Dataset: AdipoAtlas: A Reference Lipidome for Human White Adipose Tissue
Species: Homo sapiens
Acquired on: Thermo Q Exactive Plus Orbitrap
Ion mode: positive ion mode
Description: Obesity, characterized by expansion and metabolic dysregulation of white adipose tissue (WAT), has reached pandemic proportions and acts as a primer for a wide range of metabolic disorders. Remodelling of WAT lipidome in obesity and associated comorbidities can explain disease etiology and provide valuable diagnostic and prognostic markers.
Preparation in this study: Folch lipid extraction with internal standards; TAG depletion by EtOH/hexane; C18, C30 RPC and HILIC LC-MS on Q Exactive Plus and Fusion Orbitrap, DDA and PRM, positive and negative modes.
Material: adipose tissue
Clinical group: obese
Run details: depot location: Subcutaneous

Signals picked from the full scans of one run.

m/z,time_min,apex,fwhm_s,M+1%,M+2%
158.027,0.03,2.2e7,2,7,-
163.098,0.03,6.3e6,2,-,-
231.116,0.04,3.2e6,25,12,-
157.975,0.09,1.7e7,6,-,-
158.972,0.09,4.4e6,15,5,-
159.970,0.14,6.8e6,7,-,-
175.985,0.15,5.1e6,19,-,-
198.185,0.18,5.0e6,10,-,-
157.975,0.18,1.9e7,10,4,-
158.012,0.18,5.8e6,20,-,-
181.028,0.19,3.6e6,8,-,-
199.039,0.20,2.9e6,7,-,-
157.975,0.35,1.8e7,12,-,-
198.185,0.36,5.4e6,96,-,-
199.001,0.37,3.5e7,32,-,-
200.996,0.37,1.3e7,29,-,-
199.999,0.37,5.1e6,25,-,-
181.028,0.37,4.2e6,13,7,-
159.970,0.38,7.3e6,6,-,-
158.012,0.39,6.0e6,6,-,-
175.985,0.43,4.5e6,9,-,-
229.010,0.50,7.5e6,6,9,8
446.399,0.59,3.5e8,4,31,4
429.373,0.59,2.7e8,8,28,4
427.357,0.59,8.6e6,9,32,18
444.384,0.59,8.3e6,4,34,19
431.352,0.59,8.3e6,8,28,-
419.352,0.59,5.9e6,5,24,-
440.352,0.59,5.2e6,4,31,-
428.389,0.59,4.3e6,4,38,-
566.412,0.59,3.5e6,7,32,-
530.457,0.59,3.3e6,6,54,-
423.326,0.59,3.2e6,9,-,-
420.332,0.60,1.4e7,9,24,-
234.185,0.61,1.9e7,10,15,-
401.342,0.61,4.4e6,4,30,-
382.368,0.62,1.2e8,8,25,-
267.172,0.62,2.8e7,8,-,-
644.510,0.62,1.3e7,8,39,10
445.368,0.62,1.3e7,9,19,-
391.284,0.62,1.0e7,8,-,-
568.530,0.62,9.4e6,7,36,-
462.394,0.62,8.7e6,9,33,-
550.520,0.62,7.6e6,7,35,-
460.269,0.62,6.8e6,8,-,-
680.480,0.62,6.4e6,8,47,-
299.121,0.62,6.3e6,8,-,-
350.327,0.62,5.7e6,9,-,-
861.607,0.62,5.5e6,8,-,-
568.428,0.62,4.4e6,8,47,-
648.629,0.62,4.3e6,8,43,-
440.410,0.62,4.1e6,8,34,-
403.233,0.62,3.9e6,8,-,-
452.322,0.62,3.7e6,8,-,-
428.410,0.63,4.3e7,8,30,5
444.405,0.63,3.8e7,8,28,-
484.473,0.63,3.1e7,8,32,-
610.541,0.63,2.3e7,8,-,-
612.557,0.63,2.1e7,8,43,8
482.457,0.63,2.1e7,8,35,-
556.530,0.63,1.6e7,7,35,9
663.454,0.63,1.6e7,8,49,13
846.755,0.63,1.5e7,8,-,-
636.556,0.63,1.2e7,8,43,-
464.446,0.63,1.0e7,8,41,-
641.582,0.63,9.1e6,8,-,-
538.520,0.63,7.8e6,8,32,-
639.576,0.63,6.7e6,8,-,-
415.357,0.63,6.6e6,9,-,-
608.525,0.63,5.6e6,8,-,-
575.504,0.63,5.4e6,8,39,-
899.789,0.63,5.3e6,6,-,-
549.488,0.63,5.3e6,8,35,-
565.405,0.63,5.2e6,7,-,-
339.289,0.63,4.1e6,8,32,-
818.723,0.63,4.1e6,8,-,-
634.541,0.63,4.0e6,8,48,-
603.535,0.63,3.9e6,8,39,-
844.739,0.63,3.7e6,8,65,-
646.613,0.63,3.5e6,8,49,-
674.463,0.63,3.5e6,8,43,-
632.634,0.63,3.3e6,8,59,-
792.708,0.63,3.2e6,6,53,-
578.587,0.63,3.2e6,8,39,-
606.619,0.63,2.9e6,8,41,-
289.274,0.63,4.1e6,8,-,-
323.222,0.63,3.3e6,8,-,-
433.331,0.63,3.3e6,8,-,-
536.504,0.63,3.3e6,8,-,-
340.349,0.63,2.9e6,7,-,-
294.207,0.64,1.6e7,8,20,-
165.048,0.64,1.1e7,7,13,-
350.290,0.64,3.7e6,8,-,-
205.086,0.65,3.2e7,5,-,-
900.802,0.65,1.8e7,6,66,-
280.163,0.65,1.7e7,8,-,-
638.572,0.65,1.5e7,8,-,-
385.347,0.65,1.0e7,7,29,-
898.786,0.65,9.0e6,8,-,-
611.544,0.65,8.8e6,8,-,-
309.206,0.65,8.0e6,7,19,-
577.519,0.65,7.7e6,8,52,-
165.091,0.65,6.4e6,9,-,-
211.110,0.65,6.3e6,8,-,-
181.029,0.65,6.3e6,6,-,-
306.300,0.65,4.0e6,8,-,-
172.116,0.65,2.9e6,8,-,-
896.770,0.65,2.9e6,9,68,-
338.342,0.66,9.7e7,8,24,-
415.212,0.66,7.7e7,7,26,3
432.238,0.66,6.8e7,7,-,-
876.802,0.66,5.6e7,6,62,18
874.786,0.66,5.1e7,6,58,-
430.381,0.66,4.5e7,7,40,5
848.771,0.66,3.6e7,6,56,-
286.144,0.66,3.1e7,8,-,-
902.818,0.66,2.5e7,6,61,20
872.770,0.66,1.7e7,7,64,-
822.755,0.66,1.4e7,6,49,14
820.739,0.66,1.2e7,7,60,-
584.525,0.66,1.1e7,8,39,-
847.758,0.66,1.0e7,7,-,-
794.724,0.66,5.1e6,6,-,-
221.117,0.66,5.0e6,8,-,-
485.359,0.66,4.5e6,6,-,-
599.390,0.66,4.3e6,7,31,-
329.005,0.66,4.0e6,7,-,-
193.159,0.66,3.9e6,10,-,-
384.375,0.66,3.8e6,8,-,-
642.585,0.66,3.8e6,8,-,-
870.755,0.66,3.8e6,9,-,-
313.274,0.66,3.7e6,8,-,-
582.510,0.66,3.6e6,9,52,-
473.265,0.66,3.6e6,4,-,-
924.802,0.66,3.1e6,6,61,-
333.300,0.66,3.1e6,8,-,-
281.138,0.66,3.1e6,7,-,-
225.069,0.66,2.9e6,7,-,-
404.350,0.66,2.8e6,7,-,-
312.160,0.67,1.0e7,7,-,-
163.075,0.67,4.7e6,8,-,-
250.119,0.67,3.9e6,8,-,-
806.562,0.67,3.7e6,7,52,-
209.154,0.67,2.8e6,10,-,-
279.159,0.68,1.1e8,8,-,-
294.228,0.68,3.5e7,8,15,-
205.086,0.68,3.0e7,3,16,4
327.008,0.68,3.9e6,7,-,-
319.284,0.68,3.0e6,9,-,-
463.378,0.68,2.8e6,8,-,-
228.196,0.69,5.2e7,11,15,-
171.138,0.69,2.3e7,8,11,-
433.242,0.69,2.0e7,8,14,-
301.141,0.69,7.9e6,8,18,-
394.353,0.69,6.8e6,10,21,-
287.147,0.69,5.8e6,7,-,-
247.227,0.69,5.5e6,8,-,-
268.175,0.69,5.0e6,9,-,-
233.175,0.69,4.8e6,8,-,-
437.194,0.69,4.7e6,6,37,-
227.164,0.69,4.7e6,9,-,-
150.027,0.69,4.6e6,7,-,-
239.085,0.69,4.6e6,7,-,-
270.243,0.69,4.5e6,11,-,-
183.102,0.69,4.1e6,7,-,-
219.174,0.69,3.7e6,9,-,-
336.326,0.69,3.5e6,8,-,-
275.258,0.69,3.4e6,8,-,-
227.201,0.69,3.3e6,9,-,-
165.051,0.69,3.0e6,7,-,-
372.275,0.69,2.9e6,8,-,-
167.107,0.69,2.9e6,9,-,-
443.298,0.69,2.8e6,5,-,-
277.201,0.69,3.1e7,8,16,-
436.296,0.69,7.3e6,8,29,-
380.337,0.69,7.1e6,10,21,-
336.311,0.69,5.2e6,9,-,-
211.169,0.69,4.0e6,10,-,-
422.348,0.69,2.8e6,9,-,-
205.080,0.70,1.3e8,9,12,5
207.159,0.70,4.9e7,9,-,-
316.212,0.70,3.9e7,10,17,-
224.186,0.70,1.5e7,8,-,-
299.183,0.70,9.4e6,5,16,-
860.604,0.70,8.4e6,8,-,-
394.316,0.70,6.5e6,9,20,-
229.141,0.70,5.3e6,7,-,-
308.280,0.70,4.6e6,9,-,-
346.223,0.70,4.0e6,15,-,-
164.040,0.70,3.7e6,9,-,-
370.188,0.70,3.3e6,11,-,-
291.253,0.70,3.1e6,8,-,-
235.181,0.71,8.4e6,9,15,-
438.343,0.71,6.8e6,10,26,-
219.095,0.71,4.2e6,9,-,-
179.092,0.71,3.2e6,7,-,-
179.064,0.72,8.8e6,8,-,-
251.185,0.72,7.6e6,10,14,-
223.118,0.72,4.9e6,10,-,-
366.322,0.72,3.0e6,10,-,-
208.163,0.73,5.7e6,9,-,-
193.144,0.73,4.0e6,11,-,-
369.352,0.74,4.1e6,3,-,-
158.027,0.74,2.8e6,88,-,-
214.180,0.75,8.2e6,12,-,-
424.363,0.76,7.6e6,11,27,-
438.379,0.76,7.6e6,11,25,-
410.348,0.76,4.3e6,10,27,-
396.332,0.76,3.3e6,10,20,-
172.072,0.76,2.2e7,6,7,-
173.107,0.76,1.7e7,5,11,-
216.113,0.76,1.4e7,9,12,-
312.202,0.76,8.4e6,8,14,-
482.369,0.76,6.3e6,11,27,-
502.374,0.76,3.6e6,5,34,-
312.290,0.77,4.6e7,5,20,2
482.405,0.77,1.0e7,5,28,-
454.374,0.77,5.6e6,5,22,-
216.196,0.77,4.1e6,6,14,-
310.274,0.77,3.6e6,6,22,-
324.290,0.77,3.0e6,15,22,-
298.274,0.78,2.1e7,6,20,-
468.390,0.78,1.1e7,5,27,-
526.395,0.78,7.8e6,4,25,-
547.281,0.78,3.5e6,6,30,-
330.300,0.78,3.5e6,6,27,-
209.138,0.79,6.7e6,8,11,-
546.400,0.79,6.3e6,5,33,-
440.359,0.79,3.9e6,5,28,-
173.079,0.80,9.8e6,9,8,-
526.432,0.80,8.3e6,6,32,6
512.416,0.80,8.2e6,6,31,-
356.228,0.80,4.5e6,7,-,-
159.124,0.80,4.0e6,7,-,-
168.123,0.82,7.4e6,9,-,-
484.385,0.82,3.7e6,6,34,-
151.097,0.82,3.7e7,9,7,-
644.510,0.82,1.9e7,6,40,9
204.113,0.82,7.7e6,6,13,-
570.422,0.82,7.2e6,6,32,-
590.427,0.82,5.9e6,6,41,-
498.400,0.82,5.1e6,6,25,-
626.499,0.82,3.0e6,7,36,-
570.458,0.83,6.5e6,6,35,-
556.442,0.83,6.4e6,6,30,-
243.183,0.83,4.0e6,11,24,-
240.181,0.84,4.6e6,9,14,-
195.123,0.85,1.8e8,10,9,1
217.105,0.85,3.1e7,10,-,-
212.149,0.85,1.1e7,10,11,-
218.129,0.86,3.1e7,7,13,-
614.448,0.86,6.0e6,6,33,7
542.427,0.87,3.4e6,6,-,-
634.453,0.88,4.5e6,5,36,7
206.139,0.88,3.9e6,9,-,-
614.484,0.89,4.4e6,7,30,7
600.468,0.89,4.1e6,7,34,-
326.086,0.89,6.5e6,8,19,29
658.474,0.89,5.5e6,7,29,10
372.223,0.90,6.5e6,7,17,-
232.108,0.91,3.9e6,9,-,-
358.187,0.93,7.6e6,9,19,-
239.149,0.95,7.7e7,10,0,1
256.175,0.95,3.2e7,10,11,1
261.131,0.95,1.3e7,9,10,-
240.152,0.95,8.7e6,10,4,-
348.211,0.95,7.7e6,15,-,-
702.500,0.95,5.2e6,7,41,10
644.494,0.95,3.4e6,8,29,-
678.479,0.95,3.0e6,7,36,-
658.510,0.95,2.9e6,7,40,-
786.521,0.95,2.8e6,11,43,-
416.249,1.01,3.7e6,8,20,-
570.548,1.06,1.0e7,7,37,7
759.587,1.06,6.2e6,8,41,9
446.304,1.06,3.9e6,12,43,-
746.526,1.06,3.5e6,7,41,-
184.108,1.08,3.2e6,13,-,-
301.205,1.08,6.8e6,10,9,-
305.157,1.09,5.3e6,10,14,-
283.175,1.10,2.2e7,10,12,1
223.097,1.10,4.4e6,7,15,-
300.202,1.11,5.2e7,10,-,-
468.317,1.15,4.3e6,12,47,-
202.180,1.16,1.0e8,8,12,-
246.207,1.16,4.1e6,11,15,-
384.223,1.16,3.3e6,20,18,-
806.562,1.19,1.5e7,10,45,13
428.249,1.19,4.6e6,20,-,-
540.426,1.19,3.1e6,4,29,-
311.185,1.20,6.1e6,4,17,-
167.107,1.22,4.1e6,12,12,-
227.175,1.23,3.8e6,18,13,-
426.306,1.24,3.0e6,11,43,-
327.201,1.25,5.0e6,11,14,-
344.228,1.27,4.5e7,11,15,1
269.088,1.27,6.5e6,7,-,-
349.183,1.27,2.9e6,11,-,-
226.180,1.30,2.8e7,5,15,1
256.208,1.30,4.7e6,10,16,-
244.191,1.31,3.6e7,4,13,1
472.275,1.31,5.9e6,22,-,-
490.330,1.31,3.9e6,15,45,-
268.104,1.31,3.8e6,12,11,-
942.695,1.31,3.7e6,11,61,-
266.173,1.31,3.6e6,4,14,-
388.254,1.45,3.2e7,12,16,2
214.090,1.59,5.1e7,82,-,-
516.302,1.62,7.3e6,20,24,5
432.281,1.63,2.4e7,11,20,3
296.171,1.70,3.3e6,6,12,-
158.013,1.77,6.7e6,54,-,-
159.970,1.78,5.3e6,102,-,-
181.029,1.80,6.0e6,31,-,-
199.039,1.80,4.3e6,22,-,-
409.331,1.81,4.6e7,5,27,3
288.290,1.81,1.1e7,52,-,-
200.997,1.81,1.1e7,49,-,-
560.328,1.81,9.2e6,15,29,6
476.307,1.85,2.1e7,11,21,-
360.150,1.85,9.2e6,10,13,2
198.185,1.85,4.9e6,6,-,-
246.206,1.85,3.1e6,34,-,-
300.290,1.98,1.9e8,10,20,2
282.279,1.98,3.7e7,10,19,2
286.274,2.02,8.5e7,10,17,1
268.264,2.02,2.2e7,10,16,2
202.180,2.06,7.1e7,7,12,1
248.222,2.06,1.1e7,15,13,-
604.354,2.06,8.6e6,18,31,-
274.274,2.06,6.7e6,7,15,-
198.185,2.10,5.1e6,14,-,-
520.333,2.10,1.9e7,10,24,4
272.186,2.14,3.0e6,14,15,-
198.185,2.17,5.0e6,4,-,-
158.027,2.23,2.8e6,37,-,-
218.212,2.33,3.1e6,5,13,-
333.207,2.36,3.2e6,11,33,-
564.359,2.41,2.2e7,6,28,5
648.380,2.41,8.7e6,11,-,-
150.113,2.42,3.0e6,10,-,-
154.098,2.46,4.5e6,13,9,-
408.296,2.53,3.0e6,7,21,-
198.185,2.55,5.0e6,30,-,-
246.207,2.57,9.5e6,4,13,-
188.092,2.61,3.1e6,4,9,4
608.385,2.62,1.7e7,5,28,6
355.220,2.62,1.5e7,6,31,-
692.406,2.62,6.9e6,7,34,8
346.707,2.63,5.0e6,6,34,-
264.232,2.66,4.5e6,4,17,-
219.174,2.67,3.3e6,14,17,-
272.186,2.68,4.4e7,4,14,1
151.098,2.68,3.8e6,9,9,-
153.114,2.68,3.6e6,3,9,-
288.290,2.69,1.4e8,7,19,1
248.222,2.70,1.1e8,4,14,1
304.264,2.73,4.0e6,4,20,-
384.363,2.76,3.0e6,7,29,5
157.975,2.82,1.1e7,30,-,-
212.118,2.88,3.8e6,5,15,-
157.975,2.89,1.3e7,5,-,-
157.975,3.01,1.4e7,9,-,-
200.997,3.03,1.1e7,21,-,-
377.233,3.10,6.1e6,22,34,-
157.975,3.17,1.5e7,10,-,-
221.170,3.19,2.9e6,6,28,-
214.090,3.30,6.4e7,75,-,-
158.027,3.30,3.2e6,42,-,-
157.975,3.43,1.9e7,10,-,-
175.985,3.43,5.1e6,42,-,-
158.973,3.43,3.0e6,65,-,-
165.051,3.44,3.5e6,36,-,-
200.997,3.44,1.4e7,58,-,-
181.029,3.44,9.3e6,32,-,-
183.062,3.44,3.1e6,36,-,-
157.975,3.47,1.8e7,6,-,-
158.013,3.47,1.1e7,35,-,-
175.985,3.47,4.8e6,4,-,-
165.051,3.51,3.6e6,13,-,-
199.001,3.52,3.7e7,59,-,-
199.039,3.52,6.3e6,44,-,-
183.062,3.52,3.2e6,17,-,-
326.378,3.53,1.3e7,4,22,3
158.013,3.53,1.1e7,4,-,-
159.970,3.53,7.5e6,62,-,-
335.223,3.53,3.2e6,10,-,-
157.975,3.54,1.8e7,4,-,-
158.013,3.56,1.1e7,4,-,-
175.985,3.58,4.7e6,14,-,-
157.975,3.61,1.6e7,2,-,-
300.147,3.66,4.3e6,6,14,29
774.543,3.66,3.3e6,9,54,-
399.246,3.67,5.2e6,26,-,-
776.559,3.67,4.7e6,10,48,-
360.362,3.67,4.7e6,5,27,4
165.051,3.71,2.9e6,3,-,-
752.559,3.72,3.5e7,10,47,12
750.543,3.72,3.1e7,10,49,-
748.528,3.72,7.9e6,8,53,-
